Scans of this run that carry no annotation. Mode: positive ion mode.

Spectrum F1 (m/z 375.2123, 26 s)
(149.0580,7%)|(191.0817,6%)|(195.0728,5%)|(203.0787,5%)|(209.0866,6%)|(214.0936,9%)|(215.1018,5%)|(227.1021,9%)|(229.1149,8%)|(284.1743,6%)|(285.1800,44%)|(286.1790,8%)|(305.1399,5%)|(375.2115,100%)

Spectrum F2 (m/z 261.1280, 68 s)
(85.0641,4%)|(105.0296,4%)|(107.0848,5%)|(118.0436,5%)|(123.0111,4%)|(125.0970,7%)|(143.1061,6%)|(155.0391,4%)|(171.0839,19%)|(180.0917,6%)|(181.0522,13%)|(199.0618,11%)|(217.0727,7%)|(261.1295,100%)

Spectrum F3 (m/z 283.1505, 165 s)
(160.1104,6%)|(177.1371,100%)|(178.1414,8%)|(205.1332,19%)|(219.1487,13%)|(223.0030,5%)|(223.1425,23%)|(241.0139,5%)|(247.1423,92%)|(248.1447,11%)|(265.1518,65%)|(266.1597,9%)|(267.1650,5%)|(281.1369,19%)

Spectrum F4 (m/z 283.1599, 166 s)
(177.1373,100%)|(178.1396,16%)|(191.1542,5%)|(205.1320,13%)|(219.1487,13%)|(223.1429,30%)|(224.1463,5%)|(247.1426,85%)|(248.1439,14%)|(265.1534,49%)|(266.1542,5%)|(281.1367,7%)|(283.1614,39%)

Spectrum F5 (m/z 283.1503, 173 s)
(84.9592,3%)|(95.0832,2%)|(135.0561,2%)|(163.1276,3%)|(177.1031,2%)|(197.0444,2%)|(217.1321,3%)|(219.1503,2%)|(245.1286,4%)|(263.1303,2%)|(265.1406,34%)|(266.1414,3%)|(281.1349,5%)|(283.1506,100%)

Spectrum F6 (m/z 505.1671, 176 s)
(261.1078,4%)|(265.1406,8%)|(267.1541,12%)|(279.1756,4%)|(283.1541,7%)|(293.1281,4%)|(373.1326,5%)|(440.1627,3%)|(505.1678,100%)

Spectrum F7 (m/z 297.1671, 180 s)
(149.0542,6%)|(160.9899,5%)|(175.0737,5%)|(177.1415,5%)|(183.0758,7%)|(191.1546,18%)|(219.1470,6%)|(233.1593,7%)|(237.1554,13%)|(261.1581,17%)|(279.1668,30%)|(280.1670,6%)|(295.1502,8%)|(297.1675,100%)

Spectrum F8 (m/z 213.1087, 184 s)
(95.0589,11%)|(105.0317,7%)|(151.1216,100%)|(152.1230,10%)|(165.1367,7%)|(193.1315,23%)|(194.1379,8%)|(211.1422,5%)

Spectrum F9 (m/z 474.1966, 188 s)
(89.0588,48%)|(125.0460,14%)|(133.0850,69%)|(134.0898,10%)|(177.1102,27%)|(181.0481,43%)|(199.0630,11%)|(233.0760,14%)|(235.0838,7%)|(240.1227,8%)|(265.1393,14%)|(267.1572,100%)|(268.1599,18%)|(459.2788,10%)

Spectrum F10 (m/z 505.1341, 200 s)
(151.0363,5%)|(162.0272,12%)|(163.0340,6%)|(181.0509,9%)|(209.1537,5%)|(221.1189,5%)|(249.1143,5%)|(261.1086,13%)|(265.1417,36%)|(267.1563,43%)|(277.1045,10%)|(281.1327,5%)|(291.1328,5%)|(505.1351,100%)

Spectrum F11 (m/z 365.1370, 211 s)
(105.0338,24%)|(148.0506,24%)|(167.0673,32%)|(175.0652,24%)|(218.1305,46%)|(236.1380,100%)|(261.1609,21%)|(285.1250,24%)|(347.1914,41%)|(347.2340,21%)|(349.1974,92%)|(363.1376,28%)|(363.2226,26%)|(365.1400,98%)

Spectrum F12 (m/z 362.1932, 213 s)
(105.0317,35%)|(111.0622,15%)|(163.0731,40%)|(177.0723,17%)|(180.0759,16%)|(227.0592,37%)|(245.0704,17%)|(342.1720,35%)|(343.1745,25%)|(346.2473,22%)|(360.2000,24%)|(362.1922,100%)

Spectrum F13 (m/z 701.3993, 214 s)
(181.0497,3%)|(205.0472,4%)|(233.0826,3%)|(305.1376,1%)|(307.1550,2%)|(415.1665,4%)|(445.1865,1%)|(511.2252,2%)|(513.2097,2%)|(513.2427,3%)|(515.2245,3%)|(671.2357,2%)|(699.2292,2%)|(701.3992,100%)

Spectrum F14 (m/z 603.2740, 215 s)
(227.0603,48%)|(245.0706,56%)|(246.0748,5%)|(263.0817,38%)|(415.1667,100%)|(416.1692,24%)|(433.1749,4%)

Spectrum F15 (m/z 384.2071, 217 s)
(107.0489,19%)|(185.0424,12%)|(192.1354,9%)|(198.1123,10%)|(207.1540,9%)|(210.1223,10%)|(219.1507,9%)|(225.1152,9%)|(295.1979,8%)|(366.2001,13%)|(367.2261,9%)|(382.2350,15%)|(384.2068,100%)

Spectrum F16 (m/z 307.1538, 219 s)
(133.1004,3%)|(134.0603,3%)|(163.0762,3%)|(167.0702,3%)|(180.1031,4%)|(189.1021,3%)|(213.0740,3%)|(231.0932,3%)|(249.1501,3%)|(289.1440,5%)|(291.1652,3%)|(291.2111,3%)|(305.1398,9%)|(307.1533,100%)

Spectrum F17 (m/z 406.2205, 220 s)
(89.0567,2%)|(133.0869,2%)|(177.1118,3%)|(181.0538,2%)|(196.0841,2%)|(233.0763,3%)|(277.0912,2%)|(388.1853,2%)|(389.1968,3%)|(391.2051,4%)|(403.2166,2%)|(403.7129,2%)|(404.1999,2%)|(406.2198,100%)

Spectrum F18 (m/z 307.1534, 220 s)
(105.0278,4%)|(107.0479,5%)|(120.0800,8%)|(138.0914,8%)|(147.0964,4%)|(180.1012,10%)|(181.1015,5%)|(245.1681,8%)|(253.1453,4%)|(289.1420,8%)|(291.1601,4%)|(305.1378,6%)|(305.1874,5%)|(307.1546,100%)

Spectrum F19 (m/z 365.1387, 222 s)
(144.0812,16%)|(166.0641,16%)|(189.1268,17%)|(220.1159,18%)|(223.1344,16%)|(248.1365,22%)|(267.1723,16%)|(303.2035,16%)|(345.1833,24%)|(347.1954,58%)|(349.2036,69%)|(363.1870,34%)|(363.2227,25%)|(365.1361,100%)

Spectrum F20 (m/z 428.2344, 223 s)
(89.0600,5%)|(181.0516,2%)|(217.0457,2%)|(232.0717,29%)|(233.0727,4%)|(240.1132,2%)|(245.0713,2%)|(335.2336,4%)|(379.2198,2%)|(425.2245,4%)|(425.7269,3%)|(426.2346,1%)|(426.2790,2%)|(428.2343,100%)

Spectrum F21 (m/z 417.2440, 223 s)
(89.0566,7%)|(133.0847,13%)|(167.0711,9%)|(177.1112,9%)|(181.0505,8%)|(205.1287,4%)|(233.0793,100%)|(234.0830,13%)|(399.2373,4%)

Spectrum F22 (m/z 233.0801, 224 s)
(77.0384,12%)|(105.0339,39%)|(147.9836,14%)|(149.0619,15%)|(160.9912,48%)|(161.9943,23%)|(164.9845,12%)|(179.0027,44%)|(180.0064,19%)|(182.9937,16%)|(197.0130,18%)|(198.0159,15%)|(215.0221,14%)|(233.0795,100%)

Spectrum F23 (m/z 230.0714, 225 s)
(77.0386,12%)|(100.9910,7%)|(105.0333,100%)|(106.0368,6%)|(117.0018,6%)|(145.0169,12%)|(147.9823,11%)|(149.0598,41%)|(160.9917,100%)|(161.9950,6%)|(165.9948,11%)|(179.0023,86%)|(197.0131,54%)|(215.0237,23%)

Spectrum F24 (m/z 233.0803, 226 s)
(77.0390,16%)|(100.9916,19%)|(105.0334,76%)|(106.0376,17%)|(149.0591,18%)|(160.9919,66%)|(161.9969,20%)|(179.0033,46%)|(180.0064,25%)|(182.9931,15%)|(198.0178,18%)|(215.0227,24%)|(216.0258,22%)|(233.0802,100%)

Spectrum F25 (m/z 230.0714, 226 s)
(77.0384,8%)|(100.9909,8%)|(105.0336,96%)|(106.0385,7%)|(117.0010,7%)|(145.0171,12%)|(147.9838,16%)|(149.0600,37%)|(160.9913,100%)|(161.9945,9%)|(165.9938,11%)|(179.0025,90%)|(197.0132,55%)|(215.0240,24%)

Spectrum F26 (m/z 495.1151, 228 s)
(151.0391,100%)|(153.0549,27%)|(160.9931,10%)|(169.0496,16%)|(178.9996,9%)|(185.0828,22%)|(249.0446,16%)|(267.0559,28%)|(283.0895,19%)|(283.1550,11%)|(285.0217,11%)|(289.1425,21%)|(295.0824,13%)|(301.0975,16%)

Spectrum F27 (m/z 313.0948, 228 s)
(105.0327,48%)|(126.9852,8%)|(137.0604,6%)|(149.0598,100%)|(151.0393,16%)|(163.1252,20%)|(197.0147,8%)|(202.0894,7%)|(237.1616,7%)|(275.2144,40%)|(293.2238,39%)|(294.2254,13%)|(311.1861,11%)|(311.2335,14%)

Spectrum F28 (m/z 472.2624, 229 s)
(89.0587,2%)|(177.1091,1%)|(197.0145,1%)|(233.0802,13%)|(237.1603,1%)|(261.1129,6%)|(263.1281,5%)|(265.1432,10%)|(266.1444,1%)|(311.2079,1%)|(345.1811,3%)|(469.2585,4%)|(470.2814,1%)|(472.2614,100%)

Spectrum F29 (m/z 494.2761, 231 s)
(89.0607,1%)|(133.0850,2%)|(177.1143,1%)|(233.0780,1%)|(251.1642,1%)|(252.1675,1%)|(267.1602,2%)|(277.1027,1%)|(283.1579,1%)|(469.2552,1%)|(491.2678,4%)|(491.7719,2%)|(492.2739,2%)|(494.2753,100%)

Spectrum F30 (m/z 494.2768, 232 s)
(89.0607,4%)|(128.0706,12%)|(133.0853,3%)|(177.1126,4%)|(233.0758,6%)|(265.1482,4%)|(267.0550,3%)|(283.1532,5%)|(474.3642,41%)|(475.3673,12%)|(477.3033,3%)|(491.2661,7%)|(492.2752,3%)|(494.2762,100%)

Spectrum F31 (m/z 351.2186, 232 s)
(177.1395,3%)|(235.0940,6%)|(251.0838,3%)|(286.2178,4%)|(314.2184,4%)|(331.1935,4%)|(332.2252,11%)|(333.1720,4%)|(333.2115,18%)|(335.1867,4%)|(335.2346,5%)|(349.1696,9%)|(349.2006,11%)|(351.2178,100%)

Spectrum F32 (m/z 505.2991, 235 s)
(155.0383,99%)|(161.0543,20%)|(173.0504,84%)|(181.0499,13%)|(191.0606,100%)|(204.0880,12%)|(209.0719,51%)|(233.0786,14%)|(271.1208,38%)|(272.1281,11%)|(281.1738,11%)|(289.1337,59%)|(295.1562,15%)|(307.1461,77%)

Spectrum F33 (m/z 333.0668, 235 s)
(105.0351,16%)|(125.0603,12%)|(149.0590,23%)|(155.0390,72%)|(160.9917,65%)|(173.0495,42%)|(179.0027,87%)|(181.0491,19%)|(191.0594,33%)|(197.0140,36%)|(209.0719,29%)|(215.0235,16%)|(263.1256,13%)|(333.0659,100%)

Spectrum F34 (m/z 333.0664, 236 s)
(91.0536,34%)|(149.0625,61%)|(155.0366,100%)|(160.9935,94%)|(173.0474,71%)|(177.0454,30%)|(179.0022,76%)|(191.0610,68%)|(197.0157,99%)|(209.0720,45%)|(215.0264,56%)|(265.1433,41%)|(331.1553,36%)|(333.0671,74%)

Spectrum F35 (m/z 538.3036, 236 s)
(89.0609,1%)|(133.0869,1%)|(144.0771,1%)|(177.1152,1%)|(181.0523,1%)|(225.1090,1%)|(233.0789,1%)|(277.1080,2%)|(339.1582,1%)|(535.2974,3%)|(535.7983,1%)|(536.2955,1%)|(536.3349,1%)|(538.3030,100%)

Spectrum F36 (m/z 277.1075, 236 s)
(91.0543,3%)|(105.0697,3%)|(107.0500,19%)|(108.0798,3%)|(133.0648,12%)|(145.1013,3%)|(147.0796,4%)|(159.0897,3%)|(187.1269,3%)|(191.0680,3%)|(207.0353,6%)|(262.1467,4%)|(275.1797,5%)|(277.1064,100%)

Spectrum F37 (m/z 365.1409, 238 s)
(119.0858,30%)|(149.0603,29%)|(160.9892,59%)|(179.0055,33%)|(183.0291,23%)|(189.0236,23%)|(229.1234,22%)|(243.1006,23%)|(279.1588,28%)|(347.1927,24%)|(348.2206,32%)|(349.2067,97%)|(363.1827,54%)|(365.1376,100%)

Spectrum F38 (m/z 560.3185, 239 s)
(133.0886,2%)|(177.1177,1%)|(180.1040,1%)|(233.0788,2%)|(249.1494,2%)|(335.1897,4%)|(337.1083,16%)|(338.1147,3%)|(349.1686,2%)|(351.1534,1%)|(351.1802,1%)|(557.3091,4%)|(558.3228,3%)|(560.3179,100%)

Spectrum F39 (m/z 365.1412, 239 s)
(160.9933,27%)|(167.0774,18%)|(179.0040,14%)|(215.0242,15%)|(249.1469,16%)|(281.0719,13%)|(331.2432,13%)|(347.1825,16%)|(349.2024,35%)|(349.2531,60%)|(350.2506,13%)|(363.1833,35%)|(363.2192,100%)|(365.1434,68%)

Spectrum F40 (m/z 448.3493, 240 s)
(100.0757,5%)|(128.0723,7%)|(225.1119,5%)|(241.0795,5%)|(247.0930,10%)|(249.1487,48%)|(250.1494,4%)|(259.0864,9%)|(277.0997,6%)|(430.3380,100%)|(431.3401,28%)|(432.3487,7%)

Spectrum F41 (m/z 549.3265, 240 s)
(89.0605,5%)|(233.0775,14%)|(237.1165,8%)|(249.1476,9%)|(259.0861,5%)|(305.1396,6%)|(321.1732,7%)|(323.1877,5%)|(325.1686,4%)|(335.1891,4%)|(337.1092,100%)|(338.1141,11%)|(349.1700,5%)|(547.3016,11%)

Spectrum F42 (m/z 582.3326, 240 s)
(133.0881,1%)|(144.0740,1%)|(166.0897,1%)|(177.1148,1%)|(181.0518,1%)|(209.0838,1%)|(237.1149,1%)|(337.1088,2%)|(365.1440,3%)|(365.2016,1%)|(367.2127,1%)|(579.3240,2%)|(580.3499,1%)|(582.3317,100%)

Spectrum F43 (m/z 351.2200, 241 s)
(123.0818,2%)|(125.1005,2%)|(149.0568,2%)|(151.1138,2%)|(153.0952,2%)|(160.9914,2%)|(173.0521,3%)|(193.1379,2%)|(251.1291,3%)|(265.1961,3%)|(333.2143,6%)|(335.2367,6%)|(349.2053,14%)|(351.2188,100%)

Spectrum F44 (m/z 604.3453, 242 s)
(133.0878,1%)|(211.0634,1%)|(289.1421,1%)|(335.1830,1%)|(337.1119,2%)|(349.2071,1%)|(351.2163,1%)|(365.1409,1%)|(391.2169,1%)|(437.2298,1%)|(601.3334,2%)|(601.8373,1%)|(602.3364,1%)|(604.3447,100%)

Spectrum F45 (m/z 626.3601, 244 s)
(478.9995,4%)|(541.0201,8%)|(623.0430,76%)|(624.0440,19%)|(626.3592,100%)

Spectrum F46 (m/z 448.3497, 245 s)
(128.0716,18%)|(430.3385,100%)|(431.3421,32%)|(432.3463,5%)

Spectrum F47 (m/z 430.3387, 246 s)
(100.0776,3%)|(128.0723,27%)|(129.0754,3%)|(133.0875,4%)|(135.0811,4%)|(140.1087,4%)|(149.0639,3%)|(156.1034,4%)|(161.1342,6%)|(181.0506,2%)|(233.0799,4%)|(255.2151,3%)|(273.2277,5%)|(430.3394,100%)

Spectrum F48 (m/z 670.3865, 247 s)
(89.0623,1%)|(133.0825,1%)|(144.0787,2%)|(151.0400,1%)|(166.0907,2%)|(249.1509,2%)|(250.1519,1%)|(323.1820,1%)|(349.1649,1%)|(365.1447,1%)|(667.3784,3%)|(667.8793,1%)|(668.3873,1%)|(670.3861,100%)

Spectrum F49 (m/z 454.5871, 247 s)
(89.0595,18%)|(105.0353,19%)|(125.0974,18%)|(137.0588,17%)|(171.1168,18%)|(233.0798,46%)|(249.1485,55%)|(277.1034,24%)|(283.1481,18%)|(435.2788,51%)|(451.2656,27%)|(452.1974,21%)|(452.2776,100%)|(452.9167,52%)

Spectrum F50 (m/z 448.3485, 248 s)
(89.0576,6%)|(128.0724,18%)|(161.1367,8%)|(166.0893,6%)|(178.0634,6%)|(233.0798,10%)|(237.1106,7%)|(250.1577,7%)|(392.2219,6%)|(412.2306,8%)|(430.3391,100%)|(431.3423,41%)|(432.3506,8%)|(433.2670,13%)

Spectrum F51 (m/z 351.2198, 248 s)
(97.0666,2%)|(149.0598,3%)|(160.9963,2%)|(163.1123,2%)|(189.1498,3%)|(207.0993,4%)|(331.1903,3%)|(333.1970,3%)|(335.2371,4%)|(335.2741,3%)|(349.1678,16%)|(349.2011,21%)|(349.2522,3%)|(351.2193,100%)

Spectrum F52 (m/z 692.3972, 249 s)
(133.0857,6%)|(166.0906,3%)|(177.1153,3%)|(181.0491,2%)|(209.1207,3%)|(233.0805,2%)|(306.1463,2%)|(365.1463,2%)|(375.1796,4%)|(485.2130,3%)|(689.3641,3%)|(689.4074,2%)|(690.4091,3%)|(692.3983,100%)

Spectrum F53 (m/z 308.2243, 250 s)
(122.0603,5%)|(136.0762,7%)|(179.1311,10%)|(192.1393,4%)|(262.2177,11%)|(290.2137,98%)|(291.2177,18%)|(308.2242,100%)

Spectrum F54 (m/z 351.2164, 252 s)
(105.0341,1%)|(121.0657,1%)|(124.0410,2%)|(160.9871,1%)|(164.9938,1%)|(182.1301,1%)|(272.1670,1%)|(333.2073,3%)|(335.2345,2%)|(335.2687,1%)|(349.1616,5%)|(349.1973,12%)|(349.2446,1%)|(351.2167,100%)

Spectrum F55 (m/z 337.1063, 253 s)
(151.1261,7%)|(160.9910,11%)|(165.1362,8%)|(191.1557,8%)|(202.0838,8%)|(211.0683,8%)|(233.2046,8%)|(247.0842,8%)|(289.1938,7%)|(303.2458,7%)|(319.2374,18%)|(321.2506,17%)|(335.1833,100%)|(337.1091,33%)

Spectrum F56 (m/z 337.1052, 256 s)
(335.1826,100%)|(337.1054,11%)

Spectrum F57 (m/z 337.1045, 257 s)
(335.1829,100%)|(337.1074,10%)

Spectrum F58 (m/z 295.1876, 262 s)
(95.0841,4%)|(125.0578,8%)|(185.0473,8%)|(197.0113,4%)|(203.0579,4%)|(209.1997,7%)|(221.0659,6%)|(237.0792,6%)|(255.0887,9%)|(273.0955,8%)|(275.2160,5%)|(277.2309,4%)|(293.1698,11%)|(295.1855,100%)

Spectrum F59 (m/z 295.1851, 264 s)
(135.1152,6%)|(145.0974,4%)|(167.0328,4%)|(179.0001,6%)|(185.0422,3%)|(197.0108,5%)|(209.1988,7%)|(275.1581,3%)|(275.2134,5%)|(277.2205,10%)|(278.2225,3%)|(293.1688,15%)|(293.2149,3%)|(295.1849,100%)

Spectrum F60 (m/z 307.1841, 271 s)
(105.0312,4%)|(123.0774,4%)|(137.0816,3%)|(160.9878,5%)|(167.1455,3%)|(209.1973,7%)|(220.1834,3%)|(233.0926,4%)|(289.2260,8%)|(291.2405,6%)|(305.1752,6%)|(305.2157,7%)|(307.1847,100%)

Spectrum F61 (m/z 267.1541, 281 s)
(151.1186,4%)|(165.0711,5%)|(249.1424,4%)|(265.1979,12%)|(267.1530,100%)

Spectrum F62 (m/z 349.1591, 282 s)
(105.0670,8%)|(149.0586,8%)|(149.0956,6%)|(151.1259,6%)|(160.9913,8%)|(181.0470,8%)|(267.0934,6%)|(267.1188,6%)|(289.2314,7%)|(307.2399,8%)|(331.1865,7%)|(347.1769,14%)|(347.2210,8%)|(349.1613,100%)

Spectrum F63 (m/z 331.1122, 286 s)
(93.0686,4%)|(121.0973,3%)|(149.0578,9%)|(249.1770,6%)|(273.1434,3%)|(275.1965,4%)|(314.2714,3%)|(329.1392,3%)|(331.1121,100%)

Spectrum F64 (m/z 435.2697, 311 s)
(105.0313,4%)|(139.0469,3%)|(145.1037,3%)|(149.0583,5%)|(161.1286,3%)|(335.1839,3%)|(418.2630,2%)|(419.2855,3%)|(432.2784,3%)|(433.2535,25%)|(433.2887,11%)|(435.2696,100%)

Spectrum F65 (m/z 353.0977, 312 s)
(79.0513,2%)|(105.0318,3%)|(121.0994,2%)|(134.0978,3%)|(149.0626,2%)|(178.9987,5%)|(180.1004,3%)|(212.0707,3%)|(297.0634,3%)|(333.1708,3%)|(351.2118,8%)|(351.2935,4%)|(353.0981,100%)

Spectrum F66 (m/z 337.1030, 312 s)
(110.0560,6%)|(168.1365,13%)|(223.1754,4%)|(317.2061,12%)|(319.2747,12%)|(335.1843,32%)|(335.2162,100%)|(337.1009,18%)

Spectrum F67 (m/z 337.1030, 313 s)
(135.0788,6%)|(166.1194,4%)|(168.1332,7%)|(224.1976,8%)|(319.2711,15%)|(321.2870,5%)|(335.1797,100%)|(335.2145,36%)|(335.2679,12%)|(337.1008,37%)

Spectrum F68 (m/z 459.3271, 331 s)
(83.0815,2%)|(149.0569,3%)|(160.9933,2%)|(197.1284,3%)|(211.0627,3%)|(241.1175,3%)|(394.2791,3%)|(444.2661,3%)|(457.2611,8%)|(457.3122,20%)|(459.3283,100%)

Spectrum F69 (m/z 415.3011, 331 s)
(119.0840,12%)|(131.0816,4%)|(181.0827,5%)|(259.0924,5%)|(351.1821,5%)|(357.2744,6%)|(413.2367,4%)|(413.2893,13%)|(415.3029,100%)

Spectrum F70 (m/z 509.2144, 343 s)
(119.0831,4%)|(135.0813,3%)|(135.1167,3%)|(149.0602,3%)|(194.1558,4%)|(261.1088,9%)|(438.2019,4%)|(439.2023,4%)|(470.3499,4%)|(506.3137,6%)|(507.2441,4%)|(507.2864,12%)|(507.3282,11%)|(509.2150,100%)

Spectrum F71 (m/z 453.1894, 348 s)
(149.0929,6%)|(179.0453,5%)|(224.9923,6%)|(263.1457,6%)|(323.0669,6%)|(335.1884,6%)|(337.1156,9%)|(433.3660,5%)|(451.2690,19%)|(453.1908,100%)

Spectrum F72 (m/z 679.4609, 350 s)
(180.1022,1%)|(249.1505,1%)|(291.1526,1%)|(321.1086,2%)|(335.2249,1%)|(337.1085,2%)|(341.1906,1%)|(365.1361,5%)|(381.1319,1%)|(438.1979,1%)|(676.3822,1%)|(677.3963,1%)|(677.4454,4%)|(679.4612,100%)

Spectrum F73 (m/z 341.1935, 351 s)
(105.0311,11%)|(163.0727,12%)|(269.1347,6%)|(285.1292,17%)|(341.1938,100%)

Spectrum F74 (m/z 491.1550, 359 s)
(105.0324,66%)|(149.0588,94%)|(150.0621,10%)|(160.9904,17%)|(179.0009,13%)|(197.0117,10%)|(249.0430,11%)|(267.0538,11%)|(334.0959,100%)|(335.0989,11%)|(371.0810,25%)|(389.0916,7%)|(475.1076,55%)|(476.1114,17%)

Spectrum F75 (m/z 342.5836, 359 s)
(81.0318,6%)|(105.0324,100%)|(106.0367,7%)|(149.0588,66%)|(150.0617,8%)|(177.0001,8%)|(182.9732,8%)|(194.9723,9%)|(204.9678,6%)|(212.9840,12%)|(220.9887,14%)|(239.0006,11%)|(265.0131,11%)|(283.0275,10%)

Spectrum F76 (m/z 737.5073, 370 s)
(157.0993,1%)|(421.2091,1%)|(614.2766,1%)|(674.3066,2%)|(675.3077,1%)|(734.3239,3%)|(735.3396,1%)|(735.4393,1%)|(737.5073,100%)

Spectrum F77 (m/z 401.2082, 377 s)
(160.9907,2%)|(271.0705,8%)|(289.0810,10%)|(311.1900,3%)|(345.1443,46%)|(346.1478,5%)|(358.1407,3%)|(399.2530,3%)|(401.2079,100%)

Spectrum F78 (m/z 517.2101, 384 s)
(104.1077,9%)|(105.0338,13%)|(113.0617,5%)|(146.9835,4%)|(149.0596,100%)|(150.0622,10%)|(193.0846,7%)|(233.0790,28%)|(459.2497,16%)|(460.2618,4%)|(514.3637,5%)|(515.2954,8%)|(515.3702,26%)

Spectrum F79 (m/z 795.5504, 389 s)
(95.0846,1%)|(407.1842,1%)|(408.1884,2%)|(792.4658,1%)|(792.5249,1%)|(792.9729,1%)|(793.4000,1%)|(793.4706,2%)|(793.5345,1%)|(795.5521,100%)

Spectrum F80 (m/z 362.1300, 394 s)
(105.0322,84%)|(163.0760,100%)

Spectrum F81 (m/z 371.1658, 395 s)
(255.4840,4%)|(270.4742,4%)|(371.1650,100%)

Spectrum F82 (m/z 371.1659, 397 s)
(91.0558,5%)|(160.9897,5%)|(371.1653,100%)

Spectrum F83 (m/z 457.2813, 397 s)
(83.0858,3%)|(136.9228,18%)|(154.9332,14%)|(172.9423,9%)|(190.9519,3%)|(333.1439,17%)|(351.1514,15%)|(369.1668,27%)|(371.1638,4%)|(387.1740,6%)|(388.1796,4%)|(454.1961,26%)|(455.2013,8%)|(457.2812,100%)

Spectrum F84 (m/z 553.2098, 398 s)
(105.0336,3%)|(149.0600,31%)|(150.0621,2%)|(193.0865,3%)|(333.0967,7%)|(431.1690,2%)|(553.2093,100%)

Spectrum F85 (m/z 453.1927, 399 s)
(136.9214,30%)|(154.9346,18%)|(172.9425,8%)|(331.1525,21%)|(332.1548,6%)|(333.1434,11%)|(351.1553,11%)|(365.1436,5%)|(369.1630,17%)|(371.1644,5%)|(412.1924,5%)|(419.1806,11%)|(450.2983,10%)|(453.1915,100%)

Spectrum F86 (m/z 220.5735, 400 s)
(77.0400,10%)|(81.0334,7%)|(95.0489,6%)|(105.0333,100%)|(106.0364,10%)|(116.9997,14%)|(132.9745,7%)|(147.9844,11%)|(160.9902,54%)|(165.9956,10%)|(179.0013,49%)|(182.9804,6%)|(197.0132,30%)|(215.0241,16%)

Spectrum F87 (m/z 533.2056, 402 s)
(105.0332,91%)|(160.9913,13%)|(163.0757,100%)|(164.0794,12%)|(179.0020,11%)|(301.1116,23%)|(362.1301,51%)|(381.1048,38%)|(382.1078,9%)|(399.1158,38%)|(400.1183,9%)|(503.1429,88%)|(504.1462,26%)|(521.1537,14%)

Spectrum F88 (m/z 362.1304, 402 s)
(105.0333,100%)|(106.0364,9%)|(160.9913,21%)|(163.0760,46%)|(164.0786,5%)|(179.0023,18%)|(197.0131,15%)|(215.0233,7%)|(243.1000,10%)

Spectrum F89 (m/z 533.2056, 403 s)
(105.0335,81%)|(106.0362,7%)|(149.0601,16%)|(160.9916,11%)|(163.0753,100%)|(164.0794,10%)|(179.0036,7%)|(301.1111,18%)|(362.1307,37%)|(381.1046,30%)|(399.1157,31%)|(503.1434,66%)|(504.1465,20%)|(521.1543,10%)

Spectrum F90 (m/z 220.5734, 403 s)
(77.0379,13%)|(101.0236,5%)|(105.0330,100%)|(106.0375,8%)|(115.0063,5%)|(132.9725,6%)|(147.9838,9%)|(160.9918,69%)|(165.9940,9%)|(179.0018,72%)|(197.0125,33%)|(215.0231,19%)

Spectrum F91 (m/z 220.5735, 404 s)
(77.0378,11%)|(81.0318,4%)|(81.0710,5%)|(105.0328,100%)|(106.0365,11%)|(160.9908,59%)|(163.0744,5%)|(165.9935,4%)|(179.0030,50%)|(197.0137,51%)|(215.0250,13%)

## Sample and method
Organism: Homo sapiens
Acquired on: maXis
Study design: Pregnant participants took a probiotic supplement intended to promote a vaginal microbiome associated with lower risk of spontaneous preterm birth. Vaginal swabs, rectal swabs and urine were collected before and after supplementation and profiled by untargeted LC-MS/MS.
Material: rectal swab
Clinical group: pregnant
Treatment: before probiotic supplement
Method: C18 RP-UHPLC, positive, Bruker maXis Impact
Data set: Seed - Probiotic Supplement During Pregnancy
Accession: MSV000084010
